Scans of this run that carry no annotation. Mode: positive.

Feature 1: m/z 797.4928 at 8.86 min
795.533,999
794.563,917
311.196,681
301.212,640
413.267,611
345.242,552
243.132,494
352.236,476
345.200,470
226.949,464
445.284,441
287.166,435
257.153,429
177.088,417
435.310,400
793.561,400
795.464,400
158.966,382
469.332,364
359.205,353
299.182,341
259.170,335
785.456,335
203.134,329
327.203,329
501.279,329
315.225,323
611.438,323
269.149,317
229.121,311
245.198,311
188.080,306
577.413,306
269.218,300
280.158,300
401.264,300

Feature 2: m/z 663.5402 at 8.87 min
335.292,999
351.287,645
336.294,220
352.291,106
303.262,62
340.278,45
337.301,42
369.269,40
333.243,34

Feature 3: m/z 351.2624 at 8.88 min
303.267,999
302.258,325
349.184,317
304.271,267
100.074,236
349.269,226
293.285,204
109.100,148
189.124,113
231.174,97
270.281,96
106.042,86
119.047,85
149.132,81
349.307,76
310.307,74
232.177,68
97.073,63
333.277,62
292.295,61
151.069,59
294.290,56
121.103,56
291.250,56
96.078,55
155.148,55
322.304,54
204.145,53
101.081,50
171.109,50
331.194,50
323.290,49
340.282,49
213.148,48
245.185,48
259.203,48

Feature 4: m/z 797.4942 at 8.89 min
795.547,999
243.137,734
177.089,632
229.120,515
352.229,443
413.260,412
345.204,401
411.248,367
245.152,329
397.273,307
345.234,291
469.246,280
481.330,280
351.286,272
255.075,261
445.221,261
327.199,253
794.564,253
329.172,250
465.334,250
179.115,246
311.209,242
475.325,242
356.197,238
259.164,235
217.120,227
129.994,220
277.143,212
793.558,212
274.196,204
277.106,204
175.112,201
332.201,201
468.342,201
260.155,197
467.355,193

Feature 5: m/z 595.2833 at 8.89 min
421.237,999
593.273,967
522.300,730
567.297,455
533.247,434
476.250,380
325.275,338
507.278,333
568.308,333
523.308,328
465.225,322
256.982,301
379.218,291
252.125,285
307.254,285
476.289,285
339.167,280
479.248,280
365.235,275
255.135,269
480.260,269
521.270,269
244.075,264
334.388,259
360.256,259
458.312,254
504.273,254
552.185,254
332.234,243
437.276,243
547.269,243
225.113,238
535.308,238
137.131,232
326.115,232
342.204,232

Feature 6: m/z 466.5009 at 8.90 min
463.311,999
427.202,774
163.147,567
464.304,540
374.176,486
179.107,450
185.137,441
325.261,423
242.295,414
144.956,405
297.121,396
426.222,396
196.087,387
249.051,387
251.197,387
464.380,387
211.041,378
265.967,378
408.213,369
449.256,369
225.074,351
328.224,351
398.237,351
424.327,342
446.229,342
202.969,333
364.247,333
429.362,333
463.776,333
324.239,324
352.250,324
406.333,324
407.188,324
329.238,315
368.230,315
462.385,315

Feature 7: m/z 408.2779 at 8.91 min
351.290,999
406.330,342
339.218,331
172.086,289
406.730,284
242.126,279
263.237,279
169.070,273
261.225,273
223.096,263
361.223,258
390.214,258
360.320,247
383.106,242
405.311,242
187.058,237
213.162,237
322.004,237
200.063,231
272.945,231
283.109,226
392.359,221
290.291,216
340.083,216
185.023,210
330.180,210
352.291,210
355.251,210
272.971,205
153.088,200
165.163,200
177.028,200
177.163,200
361.268,200
249.227,189
300.112,189

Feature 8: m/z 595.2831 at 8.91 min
593.393,999
566.288,694
284.302,609
326.302,542
479.237,542
536.333,542
313.320,533
522.295,533
567.307,491
243.205,482
535.289,482
568.299,474
437.251,466
173.106,457
329.295,457
298.123,449
465.324,449
365.189,432
259.235,415
345.139,415
577.363,415
251.203,406
309.245,406
357.237,406
427.249,406
163.144,398
206.116,398
228.125,398
371.275,398
307.255,389
509.291,389
213.139,381
179.141,373
365.083,373
401.292,373
559.323,373

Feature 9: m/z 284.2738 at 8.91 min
247.238,999
265.253,677
163.147,621
119.089,534
209.196,451
195.175,419
167.143,405
199.165,401
181.156,345
282.114,345
206.210,295
214.987,295
248.240,295
111.084,253
139.114,253
222.134,253
266.257,226
167.181,221
109.102,207
110.107,207
121.101,207
135.116,207
95.085,203
107.085,203
189.168,203
191.176,203
229.199,203
108.085,198
130.103,198
153.120,198
242.244,198
149.126,193
172.164,193
223.170,193
115.076,189
185.121,189

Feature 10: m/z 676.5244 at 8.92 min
351.286,999
352.290,292
303.269,103
371.257,77
133.065,59
429.324,59
347.149,58
351.365,56
367.241,53
348.793,52
672.531,51
362.271,49
339.248,48
503.308,48
377.302,47
97.104,46
167.985,46
207.129,46
221.118,46
133.102,46
633.374,46
662.753,46
673.471,46
319.758,44
367.203,44
310.235,43
314.130,43
363.256,43
557.927,43
673.418,43
235.068,42
386.239,42
189.136,41
327.222,41
395.245,41
207.063,40

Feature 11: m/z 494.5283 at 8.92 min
491.296,999
469.181,856
485.349,856
283.133,842
181.929,828
242.287,770
492.550,770
377.874,728
128.062,700
235.214,700
457.171,700
294.174,685
417.309,685
123.939,656
185.887,656
255.093,656
307.107,656
492.427,656
146.107,642
225.115,642
451.146,642
263.093,628
415.240,628
205.141,614
226.958,614
266.151,614
158.059,600
229.136,600
233.116,600
322.250,600
432.335,600
456.559,600
491.248,600
360.210,585
457.290,571
381.258,556

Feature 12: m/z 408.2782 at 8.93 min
321.212,999
251.041,769
339.222,699
327.219,589
273.162,579
328.236,579
371.183,569
172.118,549
151.072,529
156.923,529
406.221,519
277.222,479
345.250,479
143.086,469
302.256,449
170.007,440
151.143,419
351.293,419
142.046,409
367.272,399
191.063,390
322.215,390
133.098,380
233.038,380
141.115,370
311.130,359
345.188,359
359.867,359
340.226,349
369.315,349

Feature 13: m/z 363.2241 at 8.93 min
361.305,999
361.271,971
262.193,704
231.210,690
160.119,675
304.265,675
347.242,675
303.229,661
327.316,661
315.235,648
330.271,648
361.137,648
226.942,633
307.292,619
261.167,591
225.077,577
343.228,549
307.226,535
340.217,535
359.237,535
192.005,521
225.994,521
361.230,507
301.147,493
305.165,493
345.232,493
321.213,478
339.231,478
158.965,464
305.246,422

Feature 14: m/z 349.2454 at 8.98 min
347.256,999
347.128,929
347.215,918
207.170,908
347.182,898
302.273,656
305.247,656
126.995,555
184.861,525
303.263,515
335.319,515
208.178,495
165.089,454
151.120,444
177.163,444
179.037,444
257.230,444
264.974,444
301.229,434
254.169,414
291.075,414
161.135,404
133.086,394
306.250,394
331.258,394
223.143,383
307.257,383
171.111,373
325.210,373
347.297,363
289.133,353

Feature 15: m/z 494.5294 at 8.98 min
270.319,999
180.106,689
167.075,678
225.017,655
155.084,643
191.058,632
463.287,586
275.158,574
399.341,551
448.298,551
215.168,540
249.151,540
454.393,540
465.177,506
449.368,494
466.298,494
156.139,482
319.221,471
381.802,471
492.294,459
171.007,448
184.069,448
411.365,448
437.296,448
290.979,437
416.234,437
463.368,437
427.208,425
123.110,413
429.114,413
458.738,413
492.551,413
431.189,402
450.217,391
492.386,368

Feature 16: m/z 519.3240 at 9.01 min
517.378,999
499.419,677
188.099,655
169.085,580
419.366,580
271.124,569
517.226,527
165.084,505
249.255,494
360.244,473
485.788,462
490.509,462
180.911,451
209.169,451
243.941,451
517.141,451
183.061,440
300.177,440
301.171,440
302.259,440
352.302,440
485.288,440
516.397,440
262.116,430
503.323,419
264.140,408
464.534,408
483.361,408
502.268,408
268.119,397
270.950,397
327.226,397
399.226,397
169.020,387
447.309,387
517.298,387

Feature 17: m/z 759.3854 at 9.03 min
424.195,999
358.235,475
352.226,459
390.206,296
259.068,284
731.412,264
398.400,240
503.338,240
716.408,231
425.201,227
691.495,219
283.160,215
158.963,207
392.225,207
393.227,207
489.875,207
192.239,203
335.261,203
657.673,203
730.935,199
304.769,195
415.119,195
336.253,191
258.176,187
349.035,187
756.443,187
237.058,183
319.227,183
455.285,183
561.340,183
749.158,183
757.529,183
433.221,179
560.873,179
674.835,179
228.207,175

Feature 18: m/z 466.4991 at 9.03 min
432.302,999
463.311,922
438.279,765
149.132,727
463.775,727
425.147,713
423.360,675
463.385,649
425.303,636
336.078,610
232.085,597
333.279,571
363.204,571
241.947,558
433.333,558
445.357,558
117.085,545
249.252,532
335.254,532
447.389,532
175.106,519
451.337,519
463.858,519
447.343,506
463.266,506
464.286,506
317.202,493
448.215,467
460.188,467
109.101,454
248.239,454
313.074,454
427.283,454

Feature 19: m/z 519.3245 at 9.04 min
517.380,999
486.486,967
169.186,854
480.488,854
226.961,806
259.120,789
288.204,789
503.315,789
449.230,773
233.113,741
385.880,709
454.262,709
480.231,709
270.314,693
273.159,693
453.165,693
482.387,693
483.292,693
516.344,693
301.212,677
384.205,677
475.247,677
300.167,661
420.287,661
479.320,661
516.231,661
381.321,645
375.280,628
451.231,612
493.996,612
162.101,596
295.159,596
439.338,596
385.259,580
469.337,580
486.124,580

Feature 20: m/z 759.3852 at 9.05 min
424.194,999
358.233,327
425.198,313
344.216,289
359.239,251
352.229,211
226.946,201
426.191,180
757.450,165
731.409,154
167.058,131
715.393,131
757.530,129
336.251,120
590.751,120
230.154,112
349.258,112
369.249,112
590.402,112
368.232,110
383.335,110
258.109,108
330.197,106
202.123,103
217.148,103
714.690,103
390.190,101
297.162,99
390.222,99
398.336,99
583.947,99
175.095,97
611.382,97
149.102,95
335.235,95
379.179,95

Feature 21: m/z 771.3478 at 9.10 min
368.223,999
336.252,442
369.227,247
645.342,238
358.228,194
214.177,188
415.186,166
423.185,164
646.342,150
359.242,135
352.202,132
533.272,132
226.948,125
342.194,113
353.195,113
337.256,110
767.485,102
769.515,102
95.091,97
649.919,94
727.417,92
424.191,91
417.941,89
457.716,89
527.310,89
243.112,88
498.912,88
553.434,88
145.099,80
430.912,80
532.255,80
135.086,77
197.095,77
258.076,75
679.348,75
205.126,74

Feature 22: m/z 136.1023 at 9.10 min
121.088,999
122.088,655
134.100,310
106.065,247
52.037,223
120.076,218

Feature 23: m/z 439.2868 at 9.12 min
437.235,999
371.257,556
437.301,265
371.161,204
288.703,175
137.130,171
437.345,171
390.206,162
197.158,158
231.201,158
275.112,158
303.277,158
327.291,155
407.367,152
315.270,149
95.089,146
375.156,146
434.186,146
174.969,142
191.179,142
281.174,139
160.124,133
173.132,133
267.262,133
327.064,133
335.261,133
352.179,133
384.251,133
310.214,129
327.261,129
408.200,129
273.031,126
366.277,126
393.182,126

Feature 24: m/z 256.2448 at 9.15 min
190.972,999
187.971,976
200.102,954
113.057,931
159.068,909
238.241,909
156.890,863
109.099,840
159.136,840
186.123,818

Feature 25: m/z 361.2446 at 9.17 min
226.951,999
341.304,999
359.127,898
267.267,771
291.272,645
343.224,594
359.261,582
209.132,544
314.194,518
237.159,506
319.307,506
249.151,493
136.124,480
304.151,480
199.110,468
313.202,468
155.081,455
291.163,455
342.306,455
149.022,443
151.111,443
197.136,443
289.146,443
359.162,367
359.228,354

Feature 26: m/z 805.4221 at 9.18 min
424.190,999
404.269,933
803.554,859
470.232,851
803.517,712
133.068,557
471.235,548
469.233,515
337.099,450
301.167,434
196.968,409
261.131,393
381.316,393
388.263,393
427.241,393
289.180,385
177.086,377
431.173,377
720.157,377
768.100,377
451.215,368
169.101,360
344.223,360
192.096,352
306.184,352
311.920,352
380.179,352
530.925,352
304.230,344
314.285,344
330.195,344
363.245,344
390.198,344
604.358,344
157.105,336
583.323,336

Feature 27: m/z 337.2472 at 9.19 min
277.252,999
278.248,590
233.186,395
261.219,366
219.207,297
276.243,275
335.198,272
319.258,257
192.147,246
243.205,228
335.222,224
94.909,217
171.034,210
177.166,196
321.322,196
149.102,192
221.175,192
107.086,188
305.339,188
320.292,188
273.182,181
217.195,177
292.237,177
307.263,177
248.251,174
161.130,170
181.117,170
135.002,167
291.265,167
122.073,163
189.023,159
234.193,159
301.205,159
147.116,156
191.135,156
209.146,152

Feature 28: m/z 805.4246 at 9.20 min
470.237,999
404.275,463
424.196,452
471.235,357
405.281,325
472.224,295
226.953,292
336.253,266
803.549,259
360.242,226
777.446,226
390.263,219
677.416,212
176.107,201
176.951,197
279.160,193
532.839,193
312.162,182
469.362,182
195.108,175
146.079,171
389.189,171
412.929,171
426.221,171
456.291,171
803.478,171
148.072,168
464.200,168
186.083,164
217.069,164
389.872,164
148.038,160
678.343,160
759.436,160
291.187,157
362.939,157

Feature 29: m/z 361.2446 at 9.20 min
359.252,999
359.165,521
341.306,500
359.133,380
322.289,345
158.111,331
110.065,324
123.117,324
344.221,317
122.055,310
243.031,310
270.253,310
341.240,288
315.225,281
187.148,274
216.123,274
226.950,274
268.265,274
359.289,267
206.963,253
294.947,253
335.243,253
149.025,246
159.151,246
316.239,246
342.237,246
267.268,204

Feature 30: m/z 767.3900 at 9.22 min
226.953,999
358.234,652
765.533,542
432.202,487
395.314,481
423.196,475
433.203,438
337.277,420
424.188,378
763.450,378
391.221,341
303.166,335
569.267,335
337.237,329
363.927,323
416.234,323
283.059,305
270.973,298
455.896,292
373.155,286
550.102,286
220.932,268
295.176,268
485.349,268
193.010,262
764.524,262
350.270,256
457.324,256
498.969,256
765.427,256
277.175,250
344.212,250
344.260,250
397.212,250
425.290,250
443.350,250

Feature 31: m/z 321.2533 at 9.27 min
319.226,999
319.135,766
319.178,496
228.122,413
303.235,405
189.126,383
264.201,383
301.295,375
252.883,360
317.251,360
159.121,353
165.066,353
301.226,353
108.087,345
160.111,345
173.134,338
187.145,331
188.129,331
227.042,308
235.132,308
167.998,300
285.148,300
261.150,293
245.117,285
258.857,285
270.191,270
289.075,270
318.220,270
318.301,270
278.253,263
281.127,263

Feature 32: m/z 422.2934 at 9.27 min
226.949,999
420.311,888
376.213,763
401.303,735
295.200,666
147.011,652
337.234,638
380.710,624
321.133,597
279.209,583
305.046,583
288.920,569
405.347,569
291.271,555
385.258,555
119.080,541
220.932,541
383.262,541
143.946,527
365.295,527
378.238,527
402.316,513
255.176,500
373.271,500
193.098,486
252.046,486
313.193,486
353.266,486
401.230,486
419.202,486

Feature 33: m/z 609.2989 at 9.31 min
581.308,999
522.295,830
421.235,767
582.311,722
466.276,444
507.274,348
523.300,285
493.260,276
436.260,248
494.265,219
465.228,214
583.320,214
476.250,192
553.283,185
607.415,178
508.279,174
468.273,172
315.185,154
437.269,149
607.486,149
422.248,147
406.950,145
556.545,145
535.305,136
181.093,132
435.259,132
404.261,129
509.298,129
431.242,127
283.266,125
584.567,125
311.266,123
553.390,123
309.209,120
484.310,118
141.167,116

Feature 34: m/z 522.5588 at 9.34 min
479.276,999
480.280,654
477.205,491
240.266,482
268.308,474
520.825,474
303.263,465
509.396,456
405.171,448
312.693,430
436.261,430
479.325,422
519.255,422
210.186,413
270.283,405
243.118,396
490.073,396
143.081,388
184.891,388
115.114,379
211.093,379
476.271,379
270.325,370
273.027,362
446.380,362
478.305,362
235.055,353
519.568,353
384.310,345
451.197,345
222.128,336
376.306,336
520.560,336
346.253,327
305.106,319
479.385,319

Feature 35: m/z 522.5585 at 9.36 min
520.357,999
520.574,852
479.965,837
179.107,793
325.185,764
264.201,749
320.877,749
387.041,749
163.116,735
457.299,735
479.315,735
354.805,720
459.322,720
158.961,705
322.868,705
488.378,705
519.564,705
285.296,690
352.885,690
520.280,690
166.095,676
270.313,676
291.187,676
272.696,661
303.268,661
465.285,661
465.384,661
519.292,661
520.815,661
390.847,646
476.462,646
243.944,631
405.964,631
202.092,617
255.125,617
371.152,617

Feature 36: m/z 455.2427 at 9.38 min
453.316,999
327.076,188
407.320,134
453.216,104
280.721,103
448.311,100
413.263,98
377.314,93
415.309,87
220.214,86
351.265,86
409.314,82
123.120,79
403.271,76
299.237,75
276.864,73
440.364,73
257.192,68
303.194,68
452.225,68
256.245,67
396.179,67
413.201,67
419.749,67
426.419,67
156.069,65
208.971,64
441.337,64
453.272,64
439.344,62
453.444,62
453.495,62
171.112,61
215.188,61
302.038,61
315.051,61

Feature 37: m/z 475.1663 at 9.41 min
473.103,999
472.221,968
473.233,666
270.980,611
473.291,488
392.296,465
210.114,449
473.352,449
181.155,403
419.353,403
410.317,395
185.012,379
358.683,372
472.336,372
290.050,364
434.161,364
408.312,356
443.392,356
447.372,356
332.135,348
459.379,348
272.981,341
472.123,341
239.136,325
391.342,325
395.316,325
455.297,325
187.001,318
200.962,318
465.311,318
224.128,310
233.180,310
244.130,310
323.294,310
441.258,310
166.095,302

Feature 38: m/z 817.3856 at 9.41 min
815.519,999
368.224,764
336.251,644
769.442,565
276.191,539
414.266,497
369.227,487
470.237,481
505.358,397
234.144,387
578.299,366
322.228,351
471.240,319
815.408,319
579.296,314
692.384,309
295.196,303
471.381,303
370.237,293
770.447,283
209.158,272
224.906,272
415.297,272
610.129,272
259.100,267
322.183,267
337.256,262
396.258,262
221.121,256
385.250,256
547.371,256
815.695,256
120.087,251
369.169,251
525.169,251
135.119,246

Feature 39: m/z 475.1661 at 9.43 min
472.222,999
390.296,604
473.339,549
472.359,302
473.228,281
472.177,264
341.243,259
246.130,247
348.147,247
205.192,230
342.251,230
397.273,230
303.266,225
394.399,225
392.301,221
472.272,217
116.055,213
405.339,213
407.320,208
255.052,200
394.154,200
391.310,196
350.188,191
396.179,191
463.236,191
270.975,187
111.046,183
149.095,183
440.339,183
288.126,179
442.291,179
133.072,174
451.282,174
370.811,170
407.879,170
470.449,170

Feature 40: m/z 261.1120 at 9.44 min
169.101,999
135.083,950
154.094,802
157.100,802
193.117,639
259.076,639
133.176,623
259.164,573

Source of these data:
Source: Cyanobacteria
Instrument: maXis
Preparation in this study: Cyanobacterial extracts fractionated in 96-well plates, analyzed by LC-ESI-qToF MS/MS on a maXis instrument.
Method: LC-ESI-qToF MS/MS, maXis
Data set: Cyanobacteria
MassIVE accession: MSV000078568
